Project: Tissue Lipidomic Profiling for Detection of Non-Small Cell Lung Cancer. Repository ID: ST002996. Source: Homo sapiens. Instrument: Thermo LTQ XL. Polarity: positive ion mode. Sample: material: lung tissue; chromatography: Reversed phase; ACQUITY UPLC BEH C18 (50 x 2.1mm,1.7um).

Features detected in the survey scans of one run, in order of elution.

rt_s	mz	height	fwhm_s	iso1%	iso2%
353	159.0416	3.8e6	61	-	-
353	185.0572	3.3e6	60	-	-
353	905.5913	1.3e6	13	-	-
354	124.9999	7.6e6	15	-	-
354	703.4926	3.7e6	15	-	-
354	706.0206	2.6e6	15	-	-
354	340.2927	2.0e6	18	-	-
354	707.4595	1.4e6	10	-	-
354	628.5384	1.3e6	14	-	-
354	140.0105	8.9e5	12	-	-
356	121.1224	9.2e6	9	-	-
356	185.0765	3.2e6	34	-	-
356	775.5456	2.2e6	14	49	-
356	226.1200	1.5e6	52	-	-
357	706.6030	7.7e6	13	46	-
357	176.6317	4.8e6	13	-	-
357	175.8909	4.1e6	15	-	-
357	703.0742	2.5e6	12	71	-
357	704.0891	2.5e6	10	-	-
357	707.0583	2.3e6	7	38	-
357	176.8826	1.7e6	15	-	-
357	685.5659	1.7e6	16	-	-
358	703.0606	2.4e6	15	72	-
358	176.1418	1.6e6	16	-	-
358	176.2626	7.3e5	9	-	-
359	613.5193	4.8e6	8	39	-
359	890.5750	4.6e6	9	45	-
359	873.5472	1.4e6	12	-	-
360	776.5808	5.0e6	10	49	-
360	585.5227	1.3e6	8	-	-
360	184.0674	8.4e5	16	-	-
361	518.4929	5.5e6	19	36	-
362	536.5036	6.2e6	13	43	-
362	722.5884	1.5e6	16	-	-
364	871.5687	1.1e6	6	-	-
365	804.5496	2.7e6	20	-	-
366	862.6231	9.2e6	19	52	-
366	717.5691	1.4e6	10	-	-
367	195.6394	3.9e6	15	-	-
367	787.5833	1.0e6	10	-	-
368	721.5835	3.2e6	15	-	-
369	782.4731	4.5e6	14	49	-
371	716.5654	2.7e6	14	-	-
371	781.9785	2.1e6	12	52	-
371	798.5296	1.0e6	21	-	-
372	866.6261	2.0e6	14	46	-
372	589.5188	1.7e6	14	-	-
373	731.5957	2.1e6	19	-	-
373	864.6305	2.0e6	14	-	-
373	195.8902	1.8e6	19	-	-
373	623.5035	1.8e6	10	-	-
373	698.5562	1.4e6	15	56	-
373	866.5758	1.2e6	6	-	-
373	202.1432	1.0e6	13	-	-
374	121.1224	8.9e6	20	-	-
374	124.9999	7.0e6	22	-	-
374	805.5556	1.5e6	16	-	-
375	754.5718	2.7e6	10	45	-
375	755.5381	2.6e6	12	-	-
376	928.5898	8.2e6	12	60	-
376	748.5268	7.8e6	21	51	19
376	651.5336	7.3e6	9	41	-
376	754.5350	3.1e6	38	-	-
376	733.0819	2.5e6	29	-	-
378	878.5739	6.4e6	17	-	-
378	911.5646	2.5e6	9	53	-
378	704.5255	1.4e6	7	-	-
379	861.5473	2.9e6	9	71	-
379	780.5880	2.2e6	16	-	-
379	817.5923	2.1e6	25	-	-
379	714.5405	1.1e6	8	-	-
380	601.5185	8.2e6	15	-	-
380	183.1356	5.6e6	34	-	-
380	732.0114	3.4e6	16	44	-
380	183.3865	2.2e6	23	-	-
381	732.0203	2.7e6	18	-	-
381	733.1085	2.6e6	21	119	-
382	816.5890	3.9e6	23	-	-
385	661.5271	1.7e6	7	-	-
385	759.0037	1.6e6	18	-	-
386	189.6394	4.6e6	23	-	-
386	189.8902	1.8e6	24	-	-
387	759.1349	2.7e6	12	40	-
387	816.5520	1.4e6	20	-	-
387	383.3302	8.4e5	15	-	-
388	758.0041	2.6e6	17	-	-
388	721.5878	1.1e6	6	-	-
389	758.4776	5.1e6	21	-	-
389	821.5880	3.5e6	9	-	-
389	781.5548	2.1e6	35	-	-
390	759.6308	3.7e6	8	-	-
390	757.9889	2.2e6	17	-	-
391	682.5612	3.4e6	13	36	-
391	771.5719	2.8e6	16	-	-
391	784.6460	2.0e6	6	-	-
391	664.4904	1.5e6	15	-	-
391	725.5288	1.5e6	16	-	-
391	760.1526	1.0e6	15	-	-
391	166.0263	9.7e5	8	-	-
393	121.1224	8.4e6	7	-	-
393	742.5725	2.0e6	17	-	-
394	820.5825	5.3e6	15	-	-
394	710.5107	2.8e6	17	-	-
394	858.5999	1.2e6	15	-	-
395	124.9998	4.9e6	6	-	-
395	784.4883	9.5e5	13	-	-
395	781.6212	6.7e5	14	-	-
396	100.6198	1.9e6	6	-	-
397	737.5884	1.9e6	14	-	-
397	705.5254	1.5e6	12	-	-
397	310.3102	7.6e5	16	-	-
398	100.5086	4.2e6	8	-	-
398	341.3048	2.7e6	28	-	-
398	369.3512	9.8e5	18	-	-
400	890.5725	2.1e6	24	-	-
400	742.5720	1.4e6	10	-	-
400	549.4874	1.3e6	35	-	-
400	914.5827	9.0e5	15	-	-
400	711.5144	7.9e5	10	-	-
401	313.2734	9.5e5	28	-	-
401	100.7314	7.8e5	22	-	-
402	599.5033	4.1e6	16	-	-
402	100.6201	2.4e6	23	-	-
402	868.6425	2.4e6	14	68	-
402	551.5030	2.4e6	15	43	-
402	645.5446	1.9e6	23	46	-
402	824.5779	1.5e6	8	-	-
402	704.5246	1.4e6	14	-	-
403	600.5059	2.6e6	5	-	-
403	506.4930	2.6e6	14	-	-
404	524.5035	2.8e6	10	48	-
404	909.5454	9.8e5	7	-	-
405	931.6091	2.3e6	31	-	-
406	823.6033	1.2e6	14	-	-
406	122.0812	8.3e5	30	-	-
408	361.2730	1.1e6	10	-	-
409	930.6052	4.6e6	27	-	-
409	625.5180	3.4e6	20	48	-
409	913.5786	1.7e6	15	-	-
409	705.5279	8.9e5	16	-	-
409	191.6406	7.9e5	15	-	-
410	653.5492	4.9e6	31	48	-
411	180.1355	1.6e6	19	-	-
412	785.1863	9.9e5	23	-	-
413	196.1433	1.9e6	21	-	-
413	196.3940	7.5e5	38	-	-
415	124.9999	4.5e6	47	-	-
415	841.5678	9.4e5	10	-	-
417	794.5601	1.9e6	24	-	-
417	646.5479	1.4e6	19	-	-
417	833.5873	1.1e6	9	-	-
417	114.0915	8.3e5	12	-	-
418	752.5390	1.7e6	13	-	-
420	788.5964	3.0e6	36	-	-
420	748.4574	1.2e6	10	-	-
421	607.5078	2.1e6	13	56	-
421	814.6087	9.3e5	13	-	-
423	881.5930	8.5e6	32	-	-
423	575.5018	3.6e6	23	-	-
423	682.5396	3.1e6	15	44	-
423	743.6060	3.1e6	10	-	-
423	576.5062	2.4e6	20	-	-
423	526.2927	1.5e6	23	-	-
423	100.6199	1.5e6	6	-	-
423	186.6395	9.3e5	31	-	-
424	778.5358	5.8e6	17	49	-
424	508.2822	1.1e6	15	-	-
424	863.6246	9.9e5	9	-	-
425	554.5141	1.2e6	13	-	-
426	863.5636	8.1e6	34	-	-
426	369.3512	7.0e5	8	-	-
427	745.5491	3.1e6	22	-	-
427	698.5114	1.7e6	29	-	-
427	100.6200	1.3e6	22	-	-
427	361.2735	7.3e5	9	-	-
430	800.5819	3.2e6	15	50	-
430	768.6492	2.5e6	17	-	-
430	913.5767	8.8e5	18	-	-
431	763.5300	7.8e6	44	-	-
431	807.6368	1.8e6	22	-	-
431	192.1445	1.6e6	18	-	-
431	702.5868	1.5e6	18	-	-
432	122.0812	1.3e6	44	-	-
432	313.2734	1.2e6	39	-	-
432	198.6484	1.1e6	23	-	-
432	769.1805	1.1e6	14	-	-
432	167.0126	9.2e5	8	-	-
432	699.5144	9.1e5	21	-	-
432	192.3955	9.1e5	13	-	-
433	864.5665	5.8e6	23	-	-
433	601.5181	4.2e6	29	-	-
433	882.5960	3.0e6	30	-	-
433	804.5896	2.8e6	17	-	-
433	736.5270	2.6e6	16	-	-
433	816.5878	1.6e6	16	-	-
433	651.5344	1.4e6	32	-	-
433	804.5529	1.2e6	17	-	-
433	768.0028	9.0e5	10	-	-
434	614.1807	2.6e6	20	-	-
434	841.5673	9.8e5	13	-	-
434	889.6390	9.6e5	9	-	-
434	518.4929	9.0e5	32	-	-
434	632.5265	6.4e5	6	-	-
435	814.5503	8.3e6	37	28	-
437	826.5578	2.6e6	30	-	-
437	692.5241	8.4e5	13	-	-
438	801.5587	1.4e6	17	-	-
438	865.5709	1.4e6	30	-	-
438	876.5597	9.6e5	18	-	-
438	385.3498	8.5e5	14	-	-
439	605.5408	2.9e6	34	-	-
439	758.4972	2.0e6	22	-	-
439	818.5681	1.6e6	32	-	-
439	892.5898	1.5e6	17	-	-
439	848.6153	1.3e6	12	-	-
439	136.0215	5.3e5	7	-	-
440	602.5221	2.2e6	23	-	-
440	523.5278	1.5e6	15	-	-
441	615.5343	1.4e6	24	-	-
441	612.5918	9.2e5	10	-	-
441	193.1433	7.7e5	5	-	-
442	662.5713	1.3e6	58	-	-
442	833.5867	1.2e6	10	-	-
442	208.6471	6.9e5	10	-	-
443	522.5244	2.8e6	18	-	-
443	648.4953	1.5e6	21	-	-
443	743.6096	1.0e6	7	-	-
443	856.5815	1.0e6	20	-	-
443	678.5064	9.9e5	7	-	-
445	822.6299	4.4e6	25	-	-
445	202.6471	1.1e6	16	-	-
445	114.0915	9.5e5	31	-	-
446	784.6598	1.5e6	15	-	-
446	701.5577	9.3e5	8	-	-
446	928.5896	9.3e5	7	-	-
446	369.3511	8.7e5	15	-	-
446	202.8979	6.1e5	10	-	-
447	846.6367	1.3e6	17	-	-
448	827.5615	1.4e6	34	-	-
448	738.5424	1.4e6	30	-	-
448	847.6402	1.3e6	5	-	-
448	385.3503	1.0e6	13	-	-
449	784.5097	1.2e6	8	-	-
450	338.3413	6.9e6	37	26	-
452	721.5827	2.3e6	9	-	-
452	494.5657	1.6e6	14	-	-
453	806.6051	6.3e6	14	46	-
453	452.3215	1.6e6	30	-	-
453	689.5576	8.2e5	7	-	-
454	583.5080	8.0e6	18	42	18
454	607.3901	3.0e6	14	-	-
454	800.6080	2.9e6	22	-	-
454	724.4414	1.7e6	9	-	-
454	730.5719	1.6e6	23	-	-
454	736.5406	1.5e6	5	-	-
455	327.0778	8.8e6	9	18	-
455	502.2925	7.3e6	14	27	-
455	484.2817	4.1e6	16	24	-
455	658.5397	3.8e6	13	45	-
455	384.3468	3.2e6	36	-	-
455	746.5105	2.8e6	14	-	-
455	694.4949	2.5e6	12	-	-
455	708.5108	2.3e6	9	61	-
455	707.5730	2.0e6	12	-	-
455	181.1290	2.0e6	17	-	-
455	912.6459	2.0e6	20	-	-
455	764.5735	1.6e6	5	-	-
455	609.5236	1.6e6	27	-	-
455	274.2737	1.1e6	15	-	-
455	383.1402	1.1e6	10	-	-
455	165.8608	1.1e6	10	-	-
455	181.3799	1.0e6	16	-	-
455	740.5524	8.6e5	15	-	-
455	196.1434	7.1e5	15	-	-
456	364.2606	2.6e6	17	-	-
456	368.4248	2.2e6	43	-	-
456	783.6046	2.0e6	14	-	-
456	251.0464	1.8e6	8	-	-
456	705.5260	1.8e6	20	-	-
456	707.4919	1.3e6	7	-	-
456	808.6204	1.2e6	12	-	-
456	725.0624	1.2e6	16	-	-
456	152.0619	6.5e5	10	-	-
457	361.2733	3.3e6	17	-	-
457	718.5339	1.3e6	15	-	-
457	608.3939	1.1e6	10	-	-
458	724.5815	2.2e6	8	-	-
458	731.5756	1.0e6	9	-	-
460	674.5107	8.4e6	17	41	-
460	763.5421	2.1e6	13	-	-
460	266.2837	1.2e6	9	-	-
460	610.5262	1.2e6	10	-	-
461	794.5627	1.2e6	9	-	-
462	704.5207	3.0e6	20	-	-
462	264.2681	2.0e6	8	-	-
462	502.4983	1.0e6	9	-	-
463	755.5380	4.0e6	18	-	-
463	654.5528	1.5e6	23	-	-
464	124.9999	5.8e6	29	-	-
464	734.0405	3.6e6	17	-	-
464	736.1252	1.8e6	7	-	-
464	792.6223	1.5e6	7	-	-
467	907.6109	6.0e6	13	40	-
467	734.6759	4.1e6	18	-	-
467	734.3626	1.7e6	9	-	-
469	890.5823	3.1e6	15	-	-
469	183.7633	6.7e5	9	-	-
470	734.6570	8.8e6	18	40	-
471	183.8904	3.1e6	23	-	-
471	183.7668	1.0e6	15	-	-
472	183.6395	8.3e6	20	11	-
473	735.4851	3.3e6	17	-	-
473	746.5347	1.5e6	8	-	-
475	838.5564	8.8e6	12	54	-
475	734.4619	4.1e6	15	36	-
476	734.7941	1.9e6	17	-	-
476	186.8510	9.5e5	8	-	-
482	190.1433	4.2e6	32	-	-
482	754.5674	3.5e6	10	-	-
482	762.5347	2.4e6	16	66	-
482	190.3941	1.9e6	32	-	-
483	765.6028	1.2e6	7	-	-
483	202.8978	7.7e5	17	-	-
484	568.5653	1.3e6	9	-	-
485	779.5762	1.4e6	19	-	-
485	772.6138	8.1e5	9	-	-
486	764.5971	7.1e6	35	-	-
486	701.5295	6.7e6	24	-	-
486	730.5394	3.4e6	37	67	-
486	735.1211	2.4e6	8	-	-
486	662.5701	1.2e6	10	-	-
487	760.4930	4.7e6	31	37	-
487	760.4527	1.7e6	10	-	-
487	818.5697	1.1e6	14	-	-
489	692.5570	1.2e6	5	-	-
490	839.6241	1.7e6	19	-	-
490	734.0344	1.7e6	8	-	-
491	121.1224	8.3e6	20	11	-
491	706.5742	7.5e6	28	50	-
491	760.4724	2.6e6	34	-	-
492	783.6381	7.7e6	25	-	-
492	758.6212	6.7e6	19	34	-
492	735.1106	1.9e6	10	-	-
492	915.5973	1.7e6	28	61	-
492	190.6450	8.0e5	10	-	-
493	908.6109	2.1e6	35	-	-
494	760.6429	8.2e6	22	-	-
494	734.6247	7.5e6	22	36	-
494	862.6294	5.5e6	46	-	-
494	762.1586	1.2e6	20	-	-
495	889.5781	7.4e6	27	51	-
495	818.6033	6.1e6	27	50	-
495	537.5354	4.5e6	29	-	-
495	784.6389	3.8e6	24	44	-
495	202.6471	1.4e6	29	-	-
495	114.0915	1.2e6	10	-	-
495	872.6559	1.2e6	9	-	-
495	754.5344	9.5e5	6	-	-
497	742.5376	9.2e6	30	54	-
497	932.6233	4.6e6	24	67	-
497	808.6215	2.1e6	17	-	-
497	797.5840	1.2e6	8	-	-
498	769.5916	7.8e6	51	-	-
498	904.5890	7.1e6	42	-	-
498	655.5660	5.5e6	31	53	-
498	766.5370	4.8e6	34	-	-
498	863.6335	3.6e6	23	-	-
498	662.5700	1.3e6	13	-	-
498	761.0047	7.7e5	5	-	-
499	538.5385	1.7e6	34	-	-
499	730.5689	8.9e5	9	-	-
500	747.5712	7.4e6	43	-	-
500	702.5387	3.5e6	28	-	-
500	832.5794	1.1e6	22	-	-
501	682.4858	1.2e6	9	-	-
502	717.5251	1.6e6	31	-	-
504	786.4829	2.5e6	21	-	-
504	864.5722	2.1e6	17	-	-
504	735.5162	1.9e6	19	-	-
504	891.5895	1.5e6	25	-	-
504	703.5443	1.2e6	31	-	-
505	787.5272	3.7e6	21	-	-
505	887.5646	3.0e6	36	-	-
505	820.5827	1.8e6	12	-	-
505	787.0000	1.3e6	16	137	-
506	196.6472	3.5e6	22	-	-
506	762.5343	2.4e6	14	-	-
506	196.8980	1.8e6	23	-	-
506	122.1257	1.1e6	32	-	-
507	772.5840	6.5e6	35	51	-
507	124.9999	5.5e6	95	-	-
507	787.2138	2.6e6	15	-	-
507	733.5897	1.9e6	23	-	-
507	735.1209	1.5e6	15	-	-
508	786.5249	8.2e6	20	-	-
508	792.5874	1.9e6	29	-	-
508	793.5931	1.7e6	39	-	-
509	824.6120	6.4e6	27	-	-
509	813.5456	1.8e6	25	-	-
509	610.1827	1.6e6	37	-	-
